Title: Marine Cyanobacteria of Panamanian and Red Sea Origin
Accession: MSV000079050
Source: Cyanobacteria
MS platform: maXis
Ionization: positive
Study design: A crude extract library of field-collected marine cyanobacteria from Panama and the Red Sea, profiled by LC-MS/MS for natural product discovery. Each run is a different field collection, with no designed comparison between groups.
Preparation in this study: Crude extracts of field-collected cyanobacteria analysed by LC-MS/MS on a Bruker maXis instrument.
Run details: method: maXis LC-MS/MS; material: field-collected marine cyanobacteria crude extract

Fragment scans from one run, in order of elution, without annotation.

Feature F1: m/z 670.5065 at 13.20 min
670.504 (100)
558.379 (25)
146.117 (16)
668.646 (14)
446.252 (14)
283.274 (9)
559.389 (9)
341.173 (8)
668.556 (7)
128.105 (7)
136.115 (6)
668.571 (6)
668.615 (6)
123.096 (6)
122.098 (5)
150.129 (5)
447.256 (4)
384.398 (4)

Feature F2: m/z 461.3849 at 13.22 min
461.378 (100)
459.368 (54)
149.135 (11)
177.075 (11)
177.161 (9)
149.044 (8)
204.170 (8)
159.022 (8)
137.043 (7)
189.073 (6)
163.057 (6)
203.089 (5)

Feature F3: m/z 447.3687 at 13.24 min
447.367 (100)
445.351 (26)
177.070 (13)
137.131 (9)
185.134 (9)
107.107 (7)
135.049 (7)
281.132 (7)
444.434 (7)
149.050 (6)
95.084 (6)
187.160 (6)
175.059 (5)
107.084 (5)
181.068 (5)
399.402 (5)
109.103 (5)
151.057 (5)
389.426 (5)

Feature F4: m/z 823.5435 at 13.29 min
432.226 (100)
823.535 (79)
821.596 (27)
805.522 (26)
819.581 (19)
433.233 (17)
820.593 (16)
807.536 (11)
146.119 (10)
507.357 (10)
549.274 (10)
414.214 (9)
549.357 (9)
763.500 (9)
780.512 (8)
550.373 (8)
426.391 (8)
802.578 (8)
242.158 (8)
609.312 (8)
255.108 (7)
591.291 (7)

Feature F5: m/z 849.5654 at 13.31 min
847.570 (100)
569.273 (95)
432.225 (93)
568.265 (54)
570.278 (35)
551.262 (30)
433.230 (28)
554.252 (26)
553.247 (25)
535.237 (21)
462.231 (19)
463.217 (17)
414.216 (16)
552.264 (16)
549.295 (15)
525.277 (14)
146.120 (14)
511.268 (14)
439.386 (13)
831.552 (13)
435.365 (12)
426.382 (12)

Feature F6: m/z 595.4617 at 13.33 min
146.116 (100)
592.577 (36)
593.469 (27)
122.095 (20)
557.471 (14)
593.422 (14)
555.456 (13)
553.436 (12)
136.110 (12)
592.449 (11)
197.133 (11)
147.118 (10)
167.145 (9)
235.153 (9)
593.585 (9)
283.204 (9)
515.391 (9)
396.273 (8)
130.162 (8)
108.081 (7)
123.114 (7)
475.401 (7)

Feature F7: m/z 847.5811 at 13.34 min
569.273 (100)
432.227 (65)
568.267 (45)
570.270 (38)
423.368 (17)
845.638 (17)
553.239 (15)
830.581 (14)
831.535 (14)
554.249 (13)
535.237 (12)
435.360 (12)
571.284 (12)
425.371 (12)
845.713 (12)
551.259 (11)
433.227 (11)
845.537 (11)
575.378 (11)
438.388 (11)
807.517 (11)
829.544 (10)

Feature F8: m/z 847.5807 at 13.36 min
569.276 (100)
847.573 (60)
568.268 (43)
432.227 (20)
570.278 (16)
551.262 (16)
535.234 (14)
844.615 (10)
554.248 (10)
553.243 (9)
146.117 (8)
536.238 (7)
843.709 (7)
414.221 (6)
571.285 (6)
845.704 (6)
603.295 (6)
433.372 (5)
829.561 (5)
463.213 (5)
844.700 (5)
424.372 (5)

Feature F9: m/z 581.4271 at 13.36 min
579.534 (100)
581.425 (87)
146.117 (51)
578.565 (27)
122.097 (23)
579.458 (22)
136.111 (13)
473.380 (11)
543.450 (10)
341.210 (9)
578.451 (9)
300.276 (8)
313.182 (8)
324.277 (8)
118.120 (7)
139.147 (7)
123.098 (7)
180.098 (7)
539.495 (6)
128.106 (6)
485.391 (6)
546.427 (6)

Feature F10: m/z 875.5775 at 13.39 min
875.568 (100)
432.227 (70)
433.229 (21)
857.553 (11)
872.609 (10)
323.114 (8)
414.217 (8)
858.557 (8)
873.619 (7)
434.235 (7)
833.545 (5)
609.307 (5)
815.549 (5)
832.547 (4)
598.284 (4)
597.263 (4)
511.262 (4)
559.377 (4)
537.249 (4)
447.366 (4)
415.216 (4)
406.208 (3)

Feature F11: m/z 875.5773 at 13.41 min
875.568 (100)
432.226 (84)
433.230 (20)
858.558 (12)
857.549 (11)
815.548 (10)
323.110 (9)
872.616 (8)
434.231 (7)
873.610 (6)
414.216 (6)
597.263 (6)
285.163 (5)
859.577 (4)
415.219 (4)
256.150 (4)
305.098 (4)
306.100 (4)
833.549 (4)
553.274 (3)
559.387 (3)
596.269 (3)

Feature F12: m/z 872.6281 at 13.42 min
432.227 (100)
433.230 (35)
872.617 (26)
857.551 (17)
414.215 (16)
255.149 (12)
323.113 (11)
815.558 (10)
858.559 (9)
833.545 (9)
814.536 (9)
597.267 (9)
434.233 (8)
553.279 (8)
305.107 (7)
598.269 (7)
259.091 (7)
870.583 (7)
559.385 (7)
596.259 (7)
306.101 (6)
285.156 (6)
